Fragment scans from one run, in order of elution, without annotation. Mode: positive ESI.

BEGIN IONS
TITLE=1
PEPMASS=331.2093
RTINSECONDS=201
331.208 100
329.194 11
133.968 4
208.888 3
121.099 2
115.964 2
258.111 2
290.036 2
293.066 2
131.975 2
229.066 2
303.142 2
314.374 2
230.926 2
281.985 2
236.861 2
289.880 2
143.955 2
235.007 2
245.052 2
172.858 2
220.908 1
END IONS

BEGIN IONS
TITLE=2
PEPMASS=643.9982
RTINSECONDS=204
644.005 100
602.020 12
641.005 9
418.672 7
603.018 7
327.887 7
470.729 7
518.005 6
536.953 6
356.994 6
476.733 6
582.015 6
232.941 5
223.010 5
290.985 5
352.884 5
540.373 5
330.762 5
367.002 5
583.995 5
599.401 5
467.224 4
END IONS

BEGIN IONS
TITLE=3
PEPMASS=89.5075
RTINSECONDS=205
87.004 100
77.999 36
82.996 8
88.004 6
86.005 2
79.000 2
END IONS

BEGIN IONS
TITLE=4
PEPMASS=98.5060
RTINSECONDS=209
87.004 100
77.999 42
88.006 18
96.009 7
86.005 7
75.027 7
81.959 6
74.950 5
END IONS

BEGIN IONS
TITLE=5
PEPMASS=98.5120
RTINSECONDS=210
87.003 100
77.999 38
96.009 32
88.005 29
97.008 6
END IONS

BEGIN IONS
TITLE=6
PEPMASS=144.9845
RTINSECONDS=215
121.966 100
144.982 62
131.962 55
132.967 2
122.968 2
127.885 2
123.966 1
133.959 1
103.952 1
117.979 1
143.065 1
END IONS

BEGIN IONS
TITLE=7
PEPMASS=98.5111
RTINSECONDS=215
87.003 100
96.010 47
77.998 28
88.004 13
97.003 12
89.016 10
82.997 5
87.058 5
92.003 4
95.012 4
END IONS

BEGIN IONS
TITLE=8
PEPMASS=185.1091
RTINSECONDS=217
163.117 100
142.961 56
97.967 44
160.973 38
127.973 31
98.965 27
141.963 25
143.963 23
145.930 22
145.106 19
161.973 15
143.940 13
144.998 13
157.984 12
166.902 12
179.980 12
153.955 11
117.936 11
126.957 10
128.951 10
161.946 10
140.996 10
END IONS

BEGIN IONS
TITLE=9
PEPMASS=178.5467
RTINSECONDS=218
119.049 100
144.983 35
160.100 35
120.051 33
174.985 33
137.922 32
165.990 32
153.939 28
160.910 28
88.971 26
134.957 25
142.964 25
161.095 25
115.978 22
169.917 22
85.944 21
96.938 20
91.055 18
END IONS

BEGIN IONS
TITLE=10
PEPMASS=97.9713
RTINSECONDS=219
87.003 100
77.997 31
96.011 28
97.969 18
77.002 8
86.008 8
95.991 8
83.941 7
78.986 5
END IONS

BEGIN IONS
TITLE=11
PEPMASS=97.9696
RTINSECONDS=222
87.005 100
77.999 99
96.006 44
95.010 23
77.001 20
78.995 19
82.994 17
74.951 15
81.068 13
97.970 13
84.875 10
END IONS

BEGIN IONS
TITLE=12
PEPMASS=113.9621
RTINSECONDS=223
113.964 100
90.948 54
100.944 28
108.957 9
100.923 2
93.983 2
86.095 2
86.994 2
104.009 1
83.062 1
92.083 1
END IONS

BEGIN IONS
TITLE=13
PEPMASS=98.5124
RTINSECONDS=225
87.004 100
77.998 30
96.009 25
78.998 9
90.945 6
88.004 6
82.998 5
77.002 4
97.001 4
87.115 3
END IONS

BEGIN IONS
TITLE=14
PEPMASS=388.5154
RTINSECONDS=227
376.998 100
346.994 78
245.837 56
113.058 52
252.829 50
305.064 50
367.997 50
181.085 48
238.198 48
369.839 47
251.031 45
278.879 45
345.423 45
244.854 44
327.354 44
356.812 44
232.973 42
239.273 42
367.001 42
365.116 41
172.951 39
168.109 37
END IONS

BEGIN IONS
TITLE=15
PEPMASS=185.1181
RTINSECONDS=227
143.959 100
101.948 86
163.114 85
142.961 84
99.064 64
141.961 61
145.927 60
98.970 58
145.108 55
159.968 54
160.969 50
164.121 49
119.964 46
127.976 46
114.960 44
153.041 43
107.089 38
119.947 38
163.941 34
161.099 30
75.024 28
162.005 28
END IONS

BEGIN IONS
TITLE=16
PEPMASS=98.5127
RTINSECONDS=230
87.004 100
96.009 34
77.998 26
90.948 19
97.009 11
83.995 9
95.014 9
95.967 8
74.949 7
81.959 5
89.961 4
END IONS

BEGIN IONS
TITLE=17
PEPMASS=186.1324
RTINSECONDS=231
163.115 100
145.104 72
186.130 25
143.964 20
75.026 16
117.981 15
77.006 12
181.955 12
163.941 11
116.971 11
161.991 11
113.965 10
107.055 10
99.966 10
119.977 10
128.952 9
145.927 9
139.076 9
145.983 9
127.089 9
149.133 9
97.991 9
END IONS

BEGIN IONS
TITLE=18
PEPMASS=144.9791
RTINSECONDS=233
121.966 100
131.961 48
144.981 43
123.963 2
103.956 2
END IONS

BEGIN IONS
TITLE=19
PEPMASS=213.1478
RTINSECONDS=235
213.147 100
131.932 41
149.938 20
172.958 14
194.945 11
170.920 11
170.191 11
84.961 10
90.902 9
75.988 9
132.933 8
141.955 8
130.939 7
150.944 7
152.944 7
192.852 7
85.964 6
210.860 6
195.120 5
150.971 5
196.144 5
173.964 5
END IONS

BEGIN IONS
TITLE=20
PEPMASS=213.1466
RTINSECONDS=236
213.147 100
149.943 34
131.931 27
172.958 14
143.996 13
159.965 7
196.093 7
195.122 6
113.094 6
127.969 6
100.992 5
154.987 5
167.944 5
82.944 5
171.947 5
170.922 5
125.984 5
130.077 5
202.973 5
188.921 5
113.965 4
118.000 4
END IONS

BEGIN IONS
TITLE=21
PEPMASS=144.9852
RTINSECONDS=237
121.965 100
131.961 41
144.981 39
104.009 3
122.967 2
132.956 2
103.057 2
END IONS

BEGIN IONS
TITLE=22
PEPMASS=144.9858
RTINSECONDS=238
121.966 100
131.961 51
144.982 48
122.968 2
79.021 2
122.020 2
132.968 2
123.965 2
104.007 2
118.943 1
133.961 1
END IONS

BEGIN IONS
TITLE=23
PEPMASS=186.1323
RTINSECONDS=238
163.115 100
145.104 84
127.094 38
117.977 14
181.944 14
129.967 13
163.939 13
114.971 13
164.980 10
163.959 10
97.948 10
145.929 10
174.980 10
87.029 9
88.968 9
122.961 9
146.108 9
146.960 9
161.965 9
100.063 7
125.097 7
125.963 7
END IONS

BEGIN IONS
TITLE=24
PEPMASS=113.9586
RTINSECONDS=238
90.948 100
100.943 48
108.958 13
91.946 6
90.001 4
76.918 4
95.910 3
END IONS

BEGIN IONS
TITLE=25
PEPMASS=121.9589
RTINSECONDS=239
113.963 100
99.948 36
111.970 11
90.950 10
88.953 7
108.958 5
100.940 5
109.942 4
101.970 4
103.058 4
98.013 3
99.916 3
80.930 3
101.019 3
115.948 3
110.951 2
END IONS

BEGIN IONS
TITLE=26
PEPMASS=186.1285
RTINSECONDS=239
163.114 100
145.103 96
127.092 53
128.950 30
127.973 20
89.041 17
145.954 17
117.982 17
186.128 15
99.063 15
128.928 14
163.938 14
181.125 13
143.959 13
75.027 12
141.982 12
180.978 12
117.938 11
128.097 11
139.989 10
150.971 10
163.003 10
END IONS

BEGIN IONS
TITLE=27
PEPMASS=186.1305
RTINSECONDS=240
163.114 100
145.104 62
127.094 33
186.130 22
163.943 19
75.025 11
182.124 10
135.947 9
129.969 9
181.123 8
164.110 7
161.968 7
128.948 6
145.930 6
146.095 5
121.067 5
117.979 5
119.976 5
77.006 4
117.070 4
126.953 4
107.052 4
END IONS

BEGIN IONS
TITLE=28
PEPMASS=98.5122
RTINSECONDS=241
87.004 100
96.011 37
82.998 28
83.995 10
78.995 9
77.053 5
END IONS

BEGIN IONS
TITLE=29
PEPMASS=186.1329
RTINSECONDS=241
163.115 100
145.103 44
127.094 24
164.116 13
163.942 11
99.062 8
146.105 8
161.975 7
117.974 6
143.959 6
75.025 6
181.949 5
181.127 5
127.976 5
121.065 4
128.950 4
145.929 4
97.969 4
146.968 4
113.963 4
160.036 4
103.063 3
END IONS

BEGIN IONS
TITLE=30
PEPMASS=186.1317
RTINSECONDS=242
163.114 100
145.105 62
186.130 45
75.025 23
127.091 21
181.122 20
143.961 13
163.938 12
93.035 9
161.969 9
117.976 9
181.950 8
127.979 7
144.996 6
141.960 6
164.117 6
77.025 6
118.939 6
131.977 5
162.950 5
160.998 5
99.061 5
END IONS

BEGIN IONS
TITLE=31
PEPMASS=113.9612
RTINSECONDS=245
113.964 100
90.948 33
100.943 31
108.957 6
102.011 4
92.002 2
90.903 2
104.006 2
90.877 2
95.037 1
END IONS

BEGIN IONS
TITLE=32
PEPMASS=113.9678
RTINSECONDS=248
90.947 100
100.943 54
108.957 10
91.949 6
90.001 4
85.943 2
END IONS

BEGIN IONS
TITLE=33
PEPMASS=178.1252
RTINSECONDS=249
178.125 100
119.050 24
130.999 11
80.001 10
130.941 9
163.116 9
136.929 9
131.979 9
134.973 9
121.063 8
128.947 8
166.019 8
140.997 7
132.954 7
166.050 7
167.919 6
134.955 5
END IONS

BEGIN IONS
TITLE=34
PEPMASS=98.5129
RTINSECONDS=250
87.004 100
77.998 42
96.008 25
90.946 6
89.001 6
82.996 5
97.006 5
86.006 4
92.006 4
END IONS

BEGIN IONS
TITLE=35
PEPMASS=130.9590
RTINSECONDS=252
121.967 100
90.903 37
130.959 27
108.913 24
78.999 21
86.021 19
106.993 14
86.096 12
113.963 12
122.022 12
82.996 11
108.898 10
78.011 10
112.969 9
106.919 8
109.940 7
100.948 7
103.960 7
117.943 6
116.987 5
END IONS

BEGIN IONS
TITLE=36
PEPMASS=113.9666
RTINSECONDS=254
113.964 100
90.948 34
100.943 24
100.009 3
86.006 2
87.993 1
108.958 1
74.935 1
102.009 1
89.964 1
END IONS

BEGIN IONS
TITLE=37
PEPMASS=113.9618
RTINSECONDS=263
113.964 100
90.948 42
100.944 32
91.003 3
108.958 3
90.002 2
102.012 2
81.993 2
89.940 1
107.857 1
END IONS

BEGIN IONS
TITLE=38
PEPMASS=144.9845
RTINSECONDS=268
121.966 100
131.961 66
144.983 37
122.970 4
104.010 3
103.955 3
131.908 1
131.925 1
118.969 1
132.950 1
115.976 1
END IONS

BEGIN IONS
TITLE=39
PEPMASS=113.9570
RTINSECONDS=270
90.947 100
100.942 46
91.001 9
108.957 8
89.960 4
90.000 4
90.970 2
82.995 2
END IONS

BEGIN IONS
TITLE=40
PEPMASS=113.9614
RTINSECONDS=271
113.963 100
90.947 45
100.943 20
89.963 3
108.958 2
109.014 2
91.998 2
105.942 2
91.944 2
82.944 1
101.943 1
END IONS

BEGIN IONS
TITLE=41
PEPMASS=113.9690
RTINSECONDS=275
90.948 100
100.943 32
81.997 4
104.009 3
101.938 2
99.945 2
82.994 2
END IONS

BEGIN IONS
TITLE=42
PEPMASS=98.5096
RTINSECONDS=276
87.006 100
77.999 53
96.009 22
97.006 18
88.002 12
80.975 8
82.995 7
86.974 7
END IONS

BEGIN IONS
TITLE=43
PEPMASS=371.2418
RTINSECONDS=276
371.240 100
349.002 29
115.959 26
120.978 24
319.004 23
229.915 20
288.978 18
291.879 18
348.691 18
307.823 18
329.989 18
341.227 17
347.663 17
224.241 17
95.012 16
167.025 16
226.861 16
261.149 16
338.000 16
133.966 15
212.876 15
231.069 14
END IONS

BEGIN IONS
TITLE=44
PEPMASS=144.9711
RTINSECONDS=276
121.965 100
131.962 45
123.965 3
122.971 3
103.956 2
132.959 1
END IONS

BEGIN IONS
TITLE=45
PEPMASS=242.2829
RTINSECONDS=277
242.287 100
196.945 12
208.127 11
128.953 11
115.978 10
160.955 10
108.091 7
184.073 7
225.875 6
86.094 6
181.954 6
205.080 5
141.960 5
148.979 5
208.873 5
116.976 5
176.934 5
238.298 5
206.828 4
END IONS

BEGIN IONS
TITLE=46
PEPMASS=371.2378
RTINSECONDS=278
371.240 100
269.089 18
257.894 16
349.009 16
85.103 15
134.097 14
176.070 14
196.896 14
351.089 14
353.980 14
369.344 14
307.122 13
318.002 12
334.949 12
360.012 12
160.902 12
326.003 12
244.966 11
334.877 11
309.912 11
215.901 10
274.823 10
END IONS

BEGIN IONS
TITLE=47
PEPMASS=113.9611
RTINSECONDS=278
113.963 100
90.948 65
100.942 29
108.955 6
91.952 2
80.998 2
102.010 1
81.997 1
104.026 1
110.957 1
97.970 1
92.953 1
83.941 1
END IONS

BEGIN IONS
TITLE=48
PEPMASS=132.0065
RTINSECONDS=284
121.965 100
90.904 33
86.096 32
113.963 21
93.930 11
108.912 9
107.948 6
130.066 6
88.943 4
END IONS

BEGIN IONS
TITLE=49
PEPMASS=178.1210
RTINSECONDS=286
178.124 100
119.051 13
134.962 9
122.104 5
144.067 5
158.956 4
159.985 4
160.961 4
128.954 4
152.970 4
163.112 4
162.101 3
137.967 3
113.955 3
99.983 3
116.972 3
137.924 3
135.931 3
160.943 2
END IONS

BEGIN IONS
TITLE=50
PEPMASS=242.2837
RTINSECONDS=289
242.286 100
115.963 16
158.939 10
227.938 9
196.109 9
84.958 7
195.103 7
228.970 7
178.065 6
201.976 6
214.149 6
219.237 6
217.940 5
END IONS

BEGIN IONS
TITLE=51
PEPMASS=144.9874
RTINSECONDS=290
121.965 100
131.962 48
123.965 2
103.952 2
122.964 2
132.970 1
98.951 1
133.960 1
121.942 1
END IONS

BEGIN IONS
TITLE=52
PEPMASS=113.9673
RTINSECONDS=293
113.963 100
90.947 60
100.944 23
108.958 5
101.942 3
90.998 2
100.005 2
83.059 1
END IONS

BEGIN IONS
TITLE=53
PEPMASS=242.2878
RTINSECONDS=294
242.285 100
184.032 14
176.957 13
165.038 10
232.223 9
84.960 9
180.993 8
133.099 8
160.965 8
221.093 8
163.023 7
169.097 7
160.928 7
177.969 7
111.984 6
114.964 5
END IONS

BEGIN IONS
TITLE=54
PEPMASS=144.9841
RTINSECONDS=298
121.966 100
131.961 65
144.982 38
123.965 4
133.958 2
132.963 1
108.945 1
131.915 1
133.021 1
END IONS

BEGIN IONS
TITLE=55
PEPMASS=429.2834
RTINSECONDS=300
429.279 100
289.103 11
411.265 10
150.930 10
397.102 9
179.026 9
389.870 8
253.148 8
133.963 8
371.337 8
176.954 7
236.927 7
403.285 7
368.817 7
407.482 7
158.988 7
408.961 7
277.833 6
404.444 6
321.026 6
387.233 6
389.050 6
END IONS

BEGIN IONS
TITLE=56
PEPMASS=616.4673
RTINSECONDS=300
227.926 100
475.994 95
267.938 94
246.921 86
331.959 85
477.982 84
245.935 83
248.916 81
558.017 79
616.467 66
269.941 63
455.988 63
274.935 61
287.947 60
212.917 59
329.963 54
540.014 53
289.946 39
268.925 39
599.426 38
254.919 38
393.970 36
END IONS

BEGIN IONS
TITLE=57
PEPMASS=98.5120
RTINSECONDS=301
87.004 100
78.000 20
97.008 14
82.992 11
77.001 10
88.004 7
96.013 7
END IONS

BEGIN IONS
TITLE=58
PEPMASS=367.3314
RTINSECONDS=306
367.335 100
349.323 18
183.184 11
252.924 9
100.943 8
270.122 7
365.150 7
266.821 7
233.171 7
215.059 6
90.974 6
149.130 6
313.041 6
173.149 5
191.053 5
307.021 5
361.042 5
205.854 5
326.144 5
328.030 5
188.973 4
279.118 4
END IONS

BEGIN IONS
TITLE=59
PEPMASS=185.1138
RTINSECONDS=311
185.113 100
97.968 34
143.958 29
141.959 26
98.968 21
161.968 19
163.939 18
142.959 16
144.991 15
99.969 13
117.980 12
160.995 12
162.086 11
167.066 11
84.958 11
126.938 10
127.981 10
159.976 10
146.976 10
181.954 10
120.953 9
116.972 8
END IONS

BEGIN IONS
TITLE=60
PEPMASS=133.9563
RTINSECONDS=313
123.964 100
92.902 23
110.910 10
116.971 7
109.937 7
97.992 5
120.916 4
97.966 3
END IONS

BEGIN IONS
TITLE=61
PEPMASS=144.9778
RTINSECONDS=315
121.965 100
131.962 57
123.964 4
122.970 2
132.959 1
END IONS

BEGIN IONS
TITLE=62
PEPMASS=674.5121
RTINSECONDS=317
674.510 100
175.134 51
117.090 51
426.324 29
553.424 25
459.488 24
630.048 24
659.485 23
100.085 22
324.158 22
460.944 22
159.132 21
172.967 21
657.468 21
465.773 20
309.957 20
592.821 20
661.570 20
671.303 20
144.992 19
319.775 19
530.082 19
END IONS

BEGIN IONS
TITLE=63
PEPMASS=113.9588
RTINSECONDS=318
90.948 100
100.943 78
81.993 9
103.009 6
86.991 5
91.004 4
85.934 3
END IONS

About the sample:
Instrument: maXis
Study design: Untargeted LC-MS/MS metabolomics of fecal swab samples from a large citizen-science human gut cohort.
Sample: run type: blank
Data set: AmericanGut3K dataset
Accession: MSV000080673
